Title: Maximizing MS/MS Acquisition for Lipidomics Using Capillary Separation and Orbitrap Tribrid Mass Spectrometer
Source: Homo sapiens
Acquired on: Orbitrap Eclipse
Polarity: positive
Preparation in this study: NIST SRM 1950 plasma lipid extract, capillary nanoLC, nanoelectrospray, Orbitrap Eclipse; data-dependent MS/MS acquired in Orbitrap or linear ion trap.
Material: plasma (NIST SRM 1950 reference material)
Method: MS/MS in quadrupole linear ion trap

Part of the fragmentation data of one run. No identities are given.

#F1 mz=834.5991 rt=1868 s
+++ 33-100%: 184.1201
++ 8-33%: 651.6041
+ 0-8%: 86.1060 775.6390

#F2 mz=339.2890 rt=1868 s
+++ 33-100%: 54.9401 56.9680 67.0171 68.9901 71.0171 81.0451 83.0421 97.1271 109.1240 121.0330 135.1100
++ 8-33%: 85.1100 107.0961 123.1261 149.1111 283.1640 304.2940 322.3540

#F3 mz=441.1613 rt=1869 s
+++ 33-100%: 99.0431 352.1300
++ 8-33%: 95.0670 159.0840 181.1230 265.2230 356.8180 381.3240 385.1810
+ 0-8%: 69.0730 81.0481 83.0530 111.0560 127.0221 199.1391 328.1310 356.3630 423.4101

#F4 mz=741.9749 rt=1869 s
+++ 33-100%: 184.1130
++ 8-33%: 510.7891 537.8401
+ 0-8%: 383.6771 411.7641 440.5081 453.8091 469.1790 495.7910 526.6320 619.8231 700.9830

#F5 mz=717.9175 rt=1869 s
+++ 33-100%: 184.0670
++ 8-33%: 386.8230 428.8911 469.8740 470.8141 485.8091 512.6940 512.9990 516.7341 565.9880 580.8420 608.0441
+ 0-8%: 86.0730 495.8910 513.4170 523.9650 544.8461 593.9150

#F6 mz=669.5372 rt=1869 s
+++ 33-100%: 557.4570 613.4960
++ 8-33%: 501.3500
+ 0-8%: 74.0241 445.1690

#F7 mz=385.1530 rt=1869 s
+++ 33-100%: 223.0601 224.9781 227.0360 241.1201 300.9481 331.0840 358.6730
++ 8-33%: 73.0571 91.0710 149.0200 167.0341 168.0711 221.0100 226.1000 229.0990 239.0140 298.1151 298.9710

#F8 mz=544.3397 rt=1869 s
+++ 33-100%: 104.1261 184.0331
++ 8-33%: 355.2751 383.1790 485.2490
+ 0-8%: 83.0740 86.0670 123.1400 155.1990 282.9001 283.2580 526.3101 527.3550

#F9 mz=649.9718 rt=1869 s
+++ 33-100%: 264.2650 265.2130
++ 8-33%: 282.1780 283.2470 357.7890 381.7301 465.8741 507.6870 508.0410 522.9651 549.9161 631.6291
+ 0-8%: 252.2620 253.0911 486.1251 508.4581 546.5560 549.1031

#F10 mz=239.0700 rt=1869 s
+++ 33-100%: 56.9830 88.9840 91.0650 95.1090 105.0390 109.0680 123.1660 221.2000
++ 8-33%: 55.0010 73.0520 81.0600 97.0710 119.0890 133.1670 137.1590 163.0521 179.0861 183.0020

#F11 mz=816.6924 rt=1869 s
+++ 33-100%: 184.1501
++ 8-33%: 185.0670 186.0990 636.6910
+ 0-8%: 86.1111

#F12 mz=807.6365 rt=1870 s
+++ 33-100%: 184.1360
++ 8-33%: 185.0560 624.6240 748.5110
+ 0-8%: 86.0400 146.9480

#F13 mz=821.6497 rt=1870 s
+++ 33-100%: 184.0661 638.7030
++ 8-33%: 86.0800 185.0460 762.6661

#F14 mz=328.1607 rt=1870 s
+++ 33-100%: 220.9801 225.0480 239.0740
++ 8-33%: 57.0140 73.0440 85.0950 99.0800 154.0550 227.0310 233.1220 234.0691
+ 0-8%: 90.1030 90.9641 95.0440 96.0730 153.0060 175.0640 252.0080

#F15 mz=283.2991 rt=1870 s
+++ 33-100%: 88.1251 142.0750
++ 8-33%: 54.9860
+ 0-8%: 56.9351

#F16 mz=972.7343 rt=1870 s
+++ 33-100%: 264.2281
++ 8-33%: 184.0910 262.2991 630.6631
+ 0-8%: 250.0880 251.8400 252.3091 265.0181 280.2411 282.2050 324.3180 412.8000 612.2401 612.6151 672.5750 764.5480 776.9060 777.7980

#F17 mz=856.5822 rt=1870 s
+++ 33-100%: 184.0341 673.5120
++ 8-33%: 146.9690 651.5650 674.0150 797.6150

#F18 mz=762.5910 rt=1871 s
+++ 33-100%: 184.1140
++ 8-33%: 185.0760 186.0251
+ 0-8%: 86.0110

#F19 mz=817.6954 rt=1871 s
+++ 33-100%: 184.0260
++ 8-33%: 184.9990 186.0300 637.6470 758.5840
+ 0-8%: 86.0421 300.3480 619.6411 655.7350

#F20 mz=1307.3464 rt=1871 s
+++ 33-100%: 504.0001 548.0530
++ 8-33%: 314.0740 630.7920
+ 0-8%: 104.1040 384.9661 504.8581 532.8400 540.6840 548.9531 642.4960 738.1461 774.1460 774.8300 855.6381 867.3380 882.9240 985.7130

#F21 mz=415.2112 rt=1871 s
+++ 33-100%: 119.0061 119.9911
++ 8-33%: 345.9920
+ 0-8%: 71.0460 73.0031 74.0220 85.0771 91.0451 111.0050 129.0030 134.9400 216.0821 255.1851 345.2100

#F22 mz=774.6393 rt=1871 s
+++ 33-100%: 146.9630 184.0891 570.6210 592.5681 716.5430
++ 8-33%: 86.0851 185.0650 314.3770
+ 0-8%: 186.0170 542.9370 634.6011 651.5620

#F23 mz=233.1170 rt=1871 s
+++ 33-100%: 57.0130 59.0290 105.0800 177.1311 215.2091
++ 8-33%: 81.0400 95.0110 107.0541 109.0891 121.1340 131.0320 135.0841 145.0460 173.1920 178.2151 187.1510 191.1500 205.0810

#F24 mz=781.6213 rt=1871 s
+++ 33-100%: 147.0470 184.0341 598.5471 722.5190
++ 8-33%: 86.1011 185.0560 576.5640 597.4730
+ 0-8%: 575.6230

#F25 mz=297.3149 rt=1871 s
+++ 33-100%: 54.9281 56.9630 69.0461 225.0740 226.9160 297.3170
++ 8-33%: 71.0430 72.9721 81.0620 83.0500 85.0000 90.9710 97.0291 109.1460 225.9930 229.0301 281.0470 282.9810

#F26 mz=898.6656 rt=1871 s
+++ 33-100%: 715.6390 839.6100
++ 8-33%: 86.0851 146.9360 693.6770
+ 0-8%: 85.0171 184.1080 715.2650

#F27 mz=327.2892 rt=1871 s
+++ 33-100%: 98.9591 233.1390
++ 8-33%: 56.9021 67.0350 71.0670 94.9540 153.0340 174.9361 251.1140
+ 0-8%: 80.9920 85.0301 89.1240 108.9970 113.0950 171.0770 227.9411 229.2770 309.0251

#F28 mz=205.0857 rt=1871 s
+++ 33-100%: 148.9440 150.0050 160.0300 178.0800 187.9641
++ 8-33%: 56.9770 68.8840 79.1041 87.9391 93.0160 97.0210 118.9851 121.0031 121.9970 134.9941 145.8840 163.9320 165.0321

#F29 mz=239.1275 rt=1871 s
+++ 33-100%: 56.9591 72.9831 89.1200 91.0660 104.9771 221.1100
++ 8-33%: 68.9920 71.0430 81.0740 95.0910 97.0610 111.0931 123.0890 133.1350 136.9791 163.0320 165.0260 183.0600

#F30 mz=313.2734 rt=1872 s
+++ 33-100%: 54.9211 91.0731 92.0340 148.9890 149.9280 225.0591
++ 8-33%: 57.0041 81.0721
+ 0-8%: 68.9990 71.0350 79.0450 82.9900 99.0530 153.0600

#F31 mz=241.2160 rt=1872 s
+++ 33-100%: 54.9591 56.9780 69.0140 83.0470 97.1080 104.9850 109.0571
++ 8-33%: 71.0851 81.0200 85.0491 95.0750 120.9650 123.0831 135.1151 156.9600 184.9280 199.1840 223.1920

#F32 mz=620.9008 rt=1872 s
+++ 33-100%: 262.2380 263.2031
++ 8-33%: 264.3021 265.2840 280.2541 281.2530 413.7430 539.8490 603.6950
+ 0-8%: 251.2670 263.7810 428.7030 497.6910 512.8851 573.4780 585.6600

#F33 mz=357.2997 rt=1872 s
+++ 33-100%: 73.0511 91.0590 286.9760
++ 8-33%: 54.9370 57.0040 71.0181 81.0050 93.0790 95.0060 99.0420 114.9860 121.0671 135.0321 149.1411 181.1490 247.2671 283.1600 339.0430

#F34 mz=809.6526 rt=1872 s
+++ 33-100%: 184.0811 626.6550 750.6350
++ 8-33%: 86.0871 184.9960
+ 0-8%: 146.9790 604.6221

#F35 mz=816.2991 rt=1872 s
+++ 33-100%: 184.0280
++ 8-33%: 185.0000 636.7280
+ 0-8%: 86.1230 186.0251 282.3040 355.0140 757.5600

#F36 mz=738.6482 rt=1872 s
+++ 33-100%: 184.0750
++ 8-33%: 185.1080 186.1400 467.4520 599.5120
+ 0-8%: 86.0161 508.7970 535.7230 551.4800 617.9060 681.5180

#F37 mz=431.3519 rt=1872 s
+++ 33-100%: 165.0390 167.0990 361.0130
++ 8-33%: 56.9870 71.0400 73.0450 91.0220 95.1170 123.0911 148.9840 151.0850 166.1020 178.9511 207.1020 221.2030 235.2391 287.0670 343.2430

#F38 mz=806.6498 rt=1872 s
+++ 33-100%: 184.0580
++ 8-33%: 623.5560
+ 0-8%: 86.0861 146.9730 747.5480

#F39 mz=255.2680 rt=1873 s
+++ 33-100%: 55.0320 57.0090 69.0350 71.0191 83.0630 97.0470 109.0841 173.1510 195.1950 199.1030 237.1160
++ 8-33%: 85.1120 111.1180 139.0721 143.0300 157.1311 171.0620 213.2071

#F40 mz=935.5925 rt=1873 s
+++ 33-100%: 305.9590
++ 8-33%: 104.0650 650.7081 758.5500 935.5920
+ 0-8%: 146.9070 273.9120 289.8531 307.0160 850.7600

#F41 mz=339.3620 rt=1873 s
+++ 33-100%: 57.0320 81.0380 83.1110 96.9751 123.0770 210.1480
++ 8-33%: 54.9360 84.0591 95.0841 100.0851 106.9940 111.0670 121.0691 134.9980 182.1600 213.1221 249.1520 284.0970

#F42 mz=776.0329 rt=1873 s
+++ 33-100%: 184.0490 315.2720 316.3320 468.9500 510.8540 514.8160 542.9570 578.8510 715.9200
++ 8-33%: 314.3860 385.0450 426.7220 441.7081 526.9080 553.1250 592.0151 606.2450 716.2791

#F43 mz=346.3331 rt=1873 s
+++ 33-100%: 54.9420 56.9570 67.0090 68.9900 72.9510 74.0790 81.0130 82.0161 83.0140 95.0441 99.0730 102.1301 111.0460 121.0811 134.9951 149.1120
++ 8-33%: 58.0351 123.0710

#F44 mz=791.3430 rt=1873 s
+++ 33-100%: 184.0480 264.3151
++ 8-33%: 315.3420
+ 0-8%: 86.1201 185.1250 314.3690 493.4970 614.6050 651.6350 733.6041 775.2630

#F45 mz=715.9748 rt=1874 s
+++ 33-100%: 356.7470 384.8560 426.7161 468.8900 510.9870 514.8320 542.9380 578.9490 591.9440 606.0100
++ 8-33%: 399.7200 400.7151 441.9560 483.8260 493.7970 521.7710 564.0040 564.8900

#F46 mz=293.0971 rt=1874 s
+++ 33-100%: 101.0570 122.9601
++ 8-33%: 56.9441 95.1100 148.9230 197.0450 237.0180
+ 0-8%: 68.9630 83.1010 108.9700 121.1260 160.9950 177.0890 191.2031 193.0260 233.0581 265.1050 275.0851

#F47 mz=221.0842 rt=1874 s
+++ 33-100%: 148.9650
++ 8-33%: 73.0960 91.0260 92.9670 176.9931
+ 0-8%: 56.9450 74.9860 92.1200 95.0310 97.0280 107.0810 109.0990 121.0691 139.1160 163.1530 180.9620 205.0490 209.1190

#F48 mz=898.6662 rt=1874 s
+++ 33-100%: 184.0771 717.6950 841.6710
++ 8-33%: 86.0560 147.0130
+ 0-8%: 104.1150 503.2191 601.4451 648.3350 695.4761 695.8791 840.7830

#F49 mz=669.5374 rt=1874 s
+++ 33-100%: 558.4410 614.5720
++ 8-33%: 557.4070
+ 0-8%: 119.0530 359.1510 502.5500 557.0970 557.8760 613.6130 635.4870

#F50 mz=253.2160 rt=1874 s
+++ 33-100%: 57.0150 95.0960 99.0550 109.0201 123.0330 140.9490 197.1280
++ 8-33%: 67.0080 69.0470 81.0340 83.0730 96.9871 133.1720 151.1190 155.0211 165.0581 217.0750 235.0880

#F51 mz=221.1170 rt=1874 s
+++ 33-100%: 73.0480 74.0070 91.0920 92.1060
++ 8-33%: 57.0451 95.0900 95.9701 138.0471 162.0340 165.9501 176.0640 180.0280
+ 0-8%: 74.9641 87.0390 110.0501 134.0290 137.0420 194.1850

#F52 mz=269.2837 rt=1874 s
+++ 33-100%: 99.0090
++ 8-33%: 54.9240
+ 0-8%: 56.9620 80.9810 83.0740

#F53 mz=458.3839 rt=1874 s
+++ 33-100%: 127.1090 203.0840 308.2411
++ 8-33%: 74.0420 88.0120 109.0260 152.9871 181.0870 185.1830 199.0690 440.3241
+ 0-8%: 83.0951 120.9230 209.2101 291.1940 308.6971 315.3600 401.4590

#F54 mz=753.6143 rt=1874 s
+++ 33-100%: 184.0721
++ 8-33%: 185.0161 186.0410
+ 0-8%: 86.0881 570.6570

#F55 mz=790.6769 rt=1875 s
+++ 33-100%: 184.0891
++ 8-33%: 185.0580 186.0641
+ 0-8%: 86.0801 666.6390 731.5270

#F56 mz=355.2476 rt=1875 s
+++ 33-100%: 73.0240 90.9900 284.9890
++ 8-33%: 56.9801 95.0860 249.1521 267.1640 269.0330 277.1420
+ 0-8%: 71.0031 96.9881 107.1160 109.0730 123.0411 147.0890 151.0571 165.0031 337.3170

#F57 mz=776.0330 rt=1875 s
+++ 33-100%: 184.0350 385.7800 470.0480 484.8400 511.8550 515.6851 543.9590 579.8950 606.9990 717.0940
++ 8-33%: 427.6700 428.0991 442.7700 469.7241 565.9761 578.9800 592.9020 760.2701

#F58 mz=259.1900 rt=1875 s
+++ 33-100%: 54.8931 57.0151 71.0390 83.1040 93.0010 101.0070 109.1121 111.0670 123.0210 128.9880 147.1150 149.1240 175.1300 189.1730 203.0301 217.1911 231.2710 241.0990

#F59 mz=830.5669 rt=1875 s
+++ 33-100%: 184.0791 648.6590
++ 8-33%: 86.0440 146.8911 185.1090 772.5671
+ 0-8%: 571.6100 647.4830

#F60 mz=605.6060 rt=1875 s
+++ 33-100%: 264.2900 265.2621 299.3191 346.3730 570.5710
++ 8-33%: 252.2301 283.2730 587.5590
+ 0-8%: 80.9980 97.0700 109.0561 121.1550 236.2650 237.2400 253.3110 263.8981 341.3490
